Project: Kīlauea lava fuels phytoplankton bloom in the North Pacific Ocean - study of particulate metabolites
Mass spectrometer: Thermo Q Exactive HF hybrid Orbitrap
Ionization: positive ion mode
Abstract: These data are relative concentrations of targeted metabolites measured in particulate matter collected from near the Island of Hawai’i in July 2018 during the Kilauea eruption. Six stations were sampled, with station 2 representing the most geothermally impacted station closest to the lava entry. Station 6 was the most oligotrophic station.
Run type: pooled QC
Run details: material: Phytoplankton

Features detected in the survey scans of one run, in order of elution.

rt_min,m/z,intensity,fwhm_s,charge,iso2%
2.87,238.067,3.3e4,21,-,-
2.87,214.254,1.8e5,9,-,-
2.87,213.927,1.6e5,6,-,-
2.87,221.154,3.3e4,8,-,-
2.88,99.014,9.5e4,3,-,-
2.88,233.872,3.6e4,7,-,-
2.88,260.924,3.2e4,63,-,-
2.89,185.117,3.9e4,10,-,-
2.89,249.185,3.5e4,97,-,-
2.89,228.232,3.2e4,4,-,-
2.90,259.147,4.1e5,134,-,-
2.90,402.233,1.2e5,4,-,-
2.90,232.119,7.6e4,124,-,-
2.90,213.282,6.4e4,5,-,-
2.90,214.901,6.4e4,10,-,-
2.90,187.126,3.6e4,5,-,-
2.90,315.095,3.2e4,18,-,-
2.91,146.093,9.3e4,4,-,-
2.91,177.132,6.2e4,4,-,-
2.91,329.134,5.6e4,5,-,-
2.91,141.054,3.5e4,65,-,-
2.91,101.980,3.1e4,7,-,-
2.92,214.257,1.7e5,4,-,-
2.92,99.014,8.3e4,4,-,-
2.92,111.522,4.3e4,13,-,-
2.93,298.042,4.2e4,77,-,-
2.94,101.528,3.7e4,50,-,-
2.94,239.033,3.4e4,6,-,-
2.95,110.055,3.4e4,6,-,-
2.97,99.532,4.6e5,154,-,-
2.97,122.019,3.6e5,184,-,-
2.97,110.522,2.0e5,23,-,-
2.97,101.097,4.0e4,129,-,-
2.98,185.115,6.6e5,4,1,-
2.98,100.033,5.8e4,93,-,-
2.98,230.085,3.6e4,146,-,-
2.99,208.191,2.1e5,4,-,-
2.99,180.159,1.3e5,4,-,-
2.99,107.071,1.1e5,5,-,-
2.99,207.059,6.2e4,4,-,-
2.99,196.550,3.7e4,31,-,-
2.99,190.032,1.6e5,4,-,-
2.99,252.117,3.8e4,3,-,-
3.00,99.014,8.2e4,4,-,-
3.01,325.176,1.9e5,4,1,-
3.01,184.540,7.0e4,35,-,-
3.02,115.964,1.9e5,66,-,-
3.03,148.018,4.3e5,212,-,-
3.03,150.014,3.8e5,218,-,-
3.04,137.133,3.3e4,41,-,-
3.06,416.213,6.7e4,4,-,-
3.06,245.915,4.1e4,86,-,-
3.06,354.089,3.5e4,25,-,-
3.07,197.097,1.3e5,4,-,-
3.07,219.079,3.5e4,2,-,-
3.07,329.040,3.3e4,17,-,-
3.07,140.996,3.2e4,9,-,-
3.08,218.073,2.1e5,4,-,-
3.09,151.088,8.1e4,4,-,-
3.09,178.080,7.4e4,5,-,-
3.09,149.079,5.1e4,5,-,-
3.09,241.149,4.1e4,3,-,-
3.09,158.549,4.0e4,2,-,-
3.10,113.096,4.2e4,53,-,-
3.10,275.064,3.2e4,4,-,-
3.10,183.034,3.2e4,10,-,-
3.11,217.989,3.2e4,12,-,-
3.15,214.252,1.2e5,4,-,-
3.15,99.014,8.6e4,9,-,-
3.15,111.522,5.0e4,8,-,-
3.15,197.154,3.1e4,33,-,-
3.16,222.098,4.6e4,4,-,-
3.19,439.102,1.2e5,4,-,-
3.21,111.522,4.7e4,5,-,-
3.23,243.207,1.5e5,4,-,-
3.26,119.086,5.1e4,12,-,-
3.27,99.014,9.2e4,7,-,-
3.27,273.127,6.1e4,159,-,-
3.27,393.153,5.2e4,4,-,-
3.28,111.522,4.8e4,3,-,-
3.28,204.123,3.6e4,4,-,-
3.31,111.522,4.8e4,8,-,-
3.31,334.140,3.7e4,5,-,-
3.31,288.919,3.4e4,83,-,-
3.33,171.959,3.1e4,22,-,-
3.38,185.117,3.6e4,11,-,-
3.39,213.925,1.2e5,3,-,-
3.39,214.252,1.1e5,3,-,-
3.39,199.997,4.2e4,109,-,-
3.39,101.980,3.9e4,2,-,-
3.40,197.081,3.2e4,4,-,-
3.42,102.092,1.2e5,5,-,-
3.43,111.522,4.0e4,4,-,-
3.44,99.014,9.3e4,11,-,-
3.44,214.901,4.8e4,13,-,-
3.44,110.519,3.2e4,18,-,-
3.47,111.522,4.9e4,5,-,-
3.47,416.228,4.1e4,4,-,-
3.47,433.531,3.6e4,33,-,-
3.48,185.117,4.2e4,11,-,-
3.50,119.086,4.8e4,24,-,-
3.51,102.092,1.3e5,9,-,-
3.54,196.550,3.5e4,41,-,-
3.55,433.030,1.0e5,45,-,-
3.55,111.522,5.2e4,7,-,-
3.56,176.013,2.8e5,341,-,-
3.57,135.044,5.9e4,31,-,-
3.57,418.552,3.7e4,12,-,-
3.57,163.039,1.3e5,5,-,-
3.57,251.185,6.9e4,8,-,-
3.57,235.907,3.3e4,70,-,-
3.58,273.167,7.4e4,9,-,-
3.58,237.075,3.2e4,5,-,-
3.59,252.045,3.3e4,9,-,-
3.60,276.019,5.5e4,6,-,-
3.60,284.071,3.8e4,3,-,-
3.60,224.050,3.2e4,3,-,-
3.61,234.993,8.5e4,5,-,-
3.61,227.066,8.3e4,6,-,-
3.61,234.034,7.7e4,6,-,-
3.61,259.016,7.0e4,5,-,-
3.61,254.070,5.4e4,5,-,-
3.61,220.028,4.9e4,5,-,-
3.62,243.044,2.1e5,6,1,-
3.62,415.254,1.8e5,4,-,-
3.62,214.256,1.2e5,9,-,-
3.62,460.312,1.1e5,5,-,-
3.62,262.987,8.6e4,6,-,-
3.62,226.045,8.0e4,5,-,-
3.62,249.061,5.1e4,6,-,-
3.62,105.034,4.6e4,12,-,-
3.62,175.096,4.2e4,5,-,-
3.62,197.079,3.2e4,3,-,-
3.63,437.236,1.3e5,5,-,-
3.63,99.014,7.9e4,10,-,-
3.63,166.899,4.1e4,13,-,-
3.64,213.925,1.4e5,8,-,-
3.64,101.980,7.2e4,10,-,-
3.65,108.058,9.0e4,339,-,-
3.65,185.117,4.0e4,13,-,-
3.65,167.126,3.7e4,5,-,-
3.66,94.546,1.2e5,13,-,-
3.66,214.252,1.1e5,4,-,-
3.67,302.914,3.7e4,104,-,-
3.67,171.959,3.1e4,35,-,-
3.68,241.105,3.6e4,4,-,-
3.69,206.045,8.8e4,5,-,-
3.70,213.282,3.2e4,12,-,-
3.71,195.088,8.7e4,359,-,-
3.72,446.260,1.6e5,3,-,-
3.72,102.092,1.2e5,10,-,-
3.73,99.014,8.0e4,5,-,-
3.73,111.522,5.0e4,10,-,-
3.73,348.932,3.4e4,25,-,-
3.75,239.089,2.8e5,5,1,-
3.75,234.134,2.2e5,4,-,-
3.75,173.081,1.6e5,4,-,-
3.75,262.165,1.4e5,4,-,-
3.75,214.901,3.5e4,10,-,-
3.77,279.170,6.4e4,4,-,-
3.78,260.185,3.7e4,4,-,-
3.78,169.017,3.3e4,28,-,-
3.79,155.987,3.1e4,39,-,-
3.80,102.092,1.1e5,3,-,-
3.82,94.546,1.2e5,6,-,-
3.82,460.239,7.5e4,3,-,-
3.83,99.014,6.8e4,8,-,-
3.83,157.122,3.3e4,30,-,-
3.87,167.126,3.6e4,9,-,-
3.88,213.925,1.5e5,8,3,-
3.88,101.980,8.4e4,9,-,-
3.88,166.899,5.3e4,5,-,-
3.88,97.941,3.2e4,6,-,-
3.88,151.091,1.3e5,4,-,-
3.88,159.065,7.6e4,4,-,-
3.88,214.251,7.1e4,6,-,-
3.88,217.954,4.3e4,182,-,-
3.88,241.068,3.4e4,3,-,-
3.88,163.039,3.4e4,8,-,-
3.89,236.113,1.3e5,4,-,-
3.89,329.149,4.0e4,3,-,-
3.89,231.123,3.8e4,3,-,-
3.90,172.133,4.6e5,9,1,-
3.90,183.078,1.1e5,5,-,-
3.90,111.522,5.0e4,7,-,-
3.91,109.102,2.3e5,10,-,-
3.91,94.546,1.4e5,15,-,-
3.91,98.985,7.9e4,9,-,-
3.91,119.086,4.6e4,13,-,-
3.91,148.073,4.6e4,3,-,-
3.91,340.072,3.6e4,103,-,-
3.91,109.524,3.5e4,20,-,-
3.92,217.191,1.1e5,8,-,-
3.92,157.170,4.3e4,5,-,-
3.92,154.568,3.7e4,3,-,-
3.93,142.123,4.5e5,4,1,-
3.93,233.186,4.2e5,4,1,-
3.93,210.110,2.6e5,4,-,-
3.93,124.112,2.5e5,4,-,-
3.93,153.091,1.8e5,5,-,-
